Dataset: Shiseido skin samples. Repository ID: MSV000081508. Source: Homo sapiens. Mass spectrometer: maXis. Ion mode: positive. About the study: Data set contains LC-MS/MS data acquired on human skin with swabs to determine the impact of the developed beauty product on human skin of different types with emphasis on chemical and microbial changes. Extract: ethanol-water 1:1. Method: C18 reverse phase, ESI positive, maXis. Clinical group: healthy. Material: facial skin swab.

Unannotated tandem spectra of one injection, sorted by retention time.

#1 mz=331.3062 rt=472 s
147.0854 (14) 189.0546 (16) 189.2246 (4) 235.8215 (12) 262.1266 (6) 292.8314 (17) 307.1088 (15) 308.8942 (14) 313.2888 (18) 329.1872 (8) 331.3014 (100)

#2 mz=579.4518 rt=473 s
91.0784 (6) 98.0716 (6) 119.0682 (7) 155.0706 (4) 189.1100 (5) 238.1398 (5) 240.1562 (4) 267.7849 (6) 297.2780 (24) 300.3011 (5) 311.2957 (100) 312.2959 (12) 313.2908 (5) 353.8753 (5) 369.3676 (5) 473.3996 (4) 500.3387 (4) 545.3829 (4) 557.8123 (5) 571.0223 (9) 577.4293 (5) 577.6735 (4)

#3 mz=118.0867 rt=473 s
105.5227 (16) 118.0878 (100)

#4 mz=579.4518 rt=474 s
117.9633 (4) 157.1212 (7) 181.1611 (7) 234.1836 (5) 311.2935 (100) 312.2997 (27) 383.1824 (2) 391.2018 (7) 414.9887 (6) 419.2113 (5) 422.3151 (5) 473.3844 (5) 474.3945 (2) 477.2812 (3) 486.9583 (6) 563.1968 (5) 563.4012 (4) 564.4701 (4) 569.3206 (4) 576.3910 (4) 577.5269 (3) 579.4565 (11)

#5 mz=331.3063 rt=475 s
95.0183 (29) 117.0589 (22) 155.9741 (21) 234.1110 (17) 262.8635 (4) 302.0676 (16) 313.2890 (30) 331.3046 (100)

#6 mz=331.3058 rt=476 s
127.0917 (23) 162.9075 (16) 179.1044 (18) 199.1013 (21) 204.8737 (21) 242.1559 (16) 277.8512 (24) 295.2798 (23) 295.8578 (17) 313.2910 (31) 331.3023 (100)

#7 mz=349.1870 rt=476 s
237.0144 (13) 254.1463 (14) 299.2255 (9) 312.9717 (8) 331.3018 (25) 332.3135 (13) 333.3005 (14) 347.2075 (17) 349.1820 (100)

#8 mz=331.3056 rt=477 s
101.0402 (34) 207.9752 (28) 221.0309 (29) 240.2184 (5) 253.2120 (19) 272.8785 (14) 287.2048 (24) 312.8775 (8) 313.8745 (36) 314.2906 (43) 329.1971 (30) 331.3025 (100)

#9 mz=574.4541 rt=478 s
114.0511 (12) 149.1304 (11) 184.1399 (13) 186.1463 (20) 187.1514 (13) 210.1523 (11) 222.1570 (11) 226.0398 (11) 258.1684 (100) 259.1688 (19) 266.2084 (12) 278.8371 (10) 319.2232 (10) 340.2329 (15) 365.2664 (12) 402.3363 (72) 403.3429 (22) 411.9040 (10) 569.3302 (11) 571.4128 (21) 571.6102 (15) 572.4245 (10)

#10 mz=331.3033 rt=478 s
75.0282 (17) 103.0536 (5) 147.0823 (15) 187.1560 (14) 291.1055 (15) 291.2652 (5) 301.1322 (13) 308.8456 (11) 311.8723 (14) 313.2814 (23) 314.2885 (5) 328.8804 (8) 331.3067 (100)

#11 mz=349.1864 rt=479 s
89.0596 (23) 162.9672 (4) 205.0742 (17) 222.1017 (16) 250.0551 (17) 250.1105 (11) 278.9275 (16) 303.2616 (13) 313.2917 (14) 331.2885 (15) 332.3023 (11) 349.1886 (100)

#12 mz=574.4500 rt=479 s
109.1040 (4) 172.1382 (7) 177.1607 (4) 178.9897 (4) 181.1033 (3) 184.1324 (6) 185.0475 (4) 211.1562 (4) 215.1785 (4) 232.2156 (3) 240.1620 (11) 258.1739 (36) 259.1717 (6) 288.1798 (4) 304.8112 (4) 334.2794 (3) 402.2937 (4) 402.3344 (16) 505.3241 (3) 571.4070 (3) 572.4233 (12) 574.4464 (100)

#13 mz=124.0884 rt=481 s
123.0924 (13) 124.0379 (10) 124.0869 (100) 124.1119 (10) 124.1510 (8)

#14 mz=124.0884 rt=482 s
82.0235 (3) 124.0874 (100)

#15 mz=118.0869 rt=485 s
84.5174 (4) 115.9586 (6) 118.0884 (100)

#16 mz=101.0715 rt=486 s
101.0705 (100)

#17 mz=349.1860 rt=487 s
129.0867 (15) 147.0852 (14) 265.9680 (22) 286.0561 (5) 287.0378 (5) 309.1762 (18) 331.3043 (21) 347.1740 (17) 349.1811 (100)

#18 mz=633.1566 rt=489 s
125.1493 (5) 201.1140 (6) 207.0271 (7) 208.0147 (5) 217.1043 (5) 224.0735 (7) 227.0456 (6) 268.9987 (5) 299.0623 (4) 301.0617 (9) 309.2871 (5) 325.3037 (4) 357.0638 (9) 362.0301 (5) 395.3225 (5) 424.3338 (4) 482.6622 (5) 496.8250 (4) 515.2165 (4) 631.4162 (13) 631.4804 (4) 633.1486 (100)

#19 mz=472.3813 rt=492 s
153.1263 (11) 196.1350 (20) 221.1588 (12) 224.1627 (16) 225.1632 (10) 284.8158 (7) 287.1728 (8) 309.0037 (3) 331.2697 (13) 350.6978 (8) 369.1698 (10) 370.6823 (9) 375.3515 (10) 408.6925 (10) 414.3275 (5) 424.8278 (11) 455.3677 (14) 472.3801 (100)

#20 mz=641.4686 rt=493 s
89.0588 (5) 257.2441 (5) 283.1695 (11) 312.2986 (7) 332.2687 (5) 333.2688 (6) 339.1243 (7) 349.1886 (5) 374.2751 (6) 391.2959 (5) 418.3259 (6) 448.3415 (5) 460.8347 (7) 525.2820 (6) 570.3566 (8) 592.8925 (6) 596.9392 (5) 612.4147 (7) 637.8434 (6) 637.8941 (7) 638.4871 (5) 641.4605 (100)

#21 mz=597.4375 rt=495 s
103.0750 (29) 177.1123 (14) 210.9899 (13) 249.2772 (14) 271.2599 (3) 289.1708 (23) 312.7624 (14) 341.2977 (2) 426.3792 (11) 438.3715 (13) 484.3218 (12) 484.7360 (11) 497.2286 (5) 553.4164 (11) 555.6323 (12) 581.4580 (8) 592.0110 (20) 594.4107 (10) 595.4109 (2) 597.4366 (100)

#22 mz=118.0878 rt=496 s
101.0033 (36) 110.0154 (32) 118.0884 (100)

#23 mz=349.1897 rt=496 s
101.0578 (72) 115.9648 (68) 133.9751 (64) 177.1098 (67) 230.1154 (32) 235.1081 (43) 321.2317 (41) 330.8669 (46) 331.3036 (57) 347.2953 (100)

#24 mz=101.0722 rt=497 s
101.0725 (100)

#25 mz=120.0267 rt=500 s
88.0050 (100) 112.0187 (86) 115.9668 (89)

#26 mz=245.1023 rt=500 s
83.0874 (54) 124.0848 (100) 176.0974 (51) 176.1402 (32) 219.1217 (38)

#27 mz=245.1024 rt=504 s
107.9702 (29) 200.1059 (20) 200.9155 (4) 202.1075 (30) 205.0403 (16) 242.0443 (16) 245.1002 (100)

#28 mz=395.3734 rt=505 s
95.0881 (39) 132.0918 (59) 161.1326 (42) 177.1661 (13) 195.1239 (58) 215.1782 (35) 235.2578 (15) 256.0045 (30) 262.0085 (22) 288.2808 (59) 289.2937 (41) 291.2120 (40) 297.2583 (37) 329.3143 (49) 377.9683 (51) 393.2133 (100) 393.2600 (46)

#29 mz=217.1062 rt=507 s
80.9430 (11) 217.1042 (100)

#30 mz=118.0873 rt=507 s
82.0124 (13) 118.0845 (100)
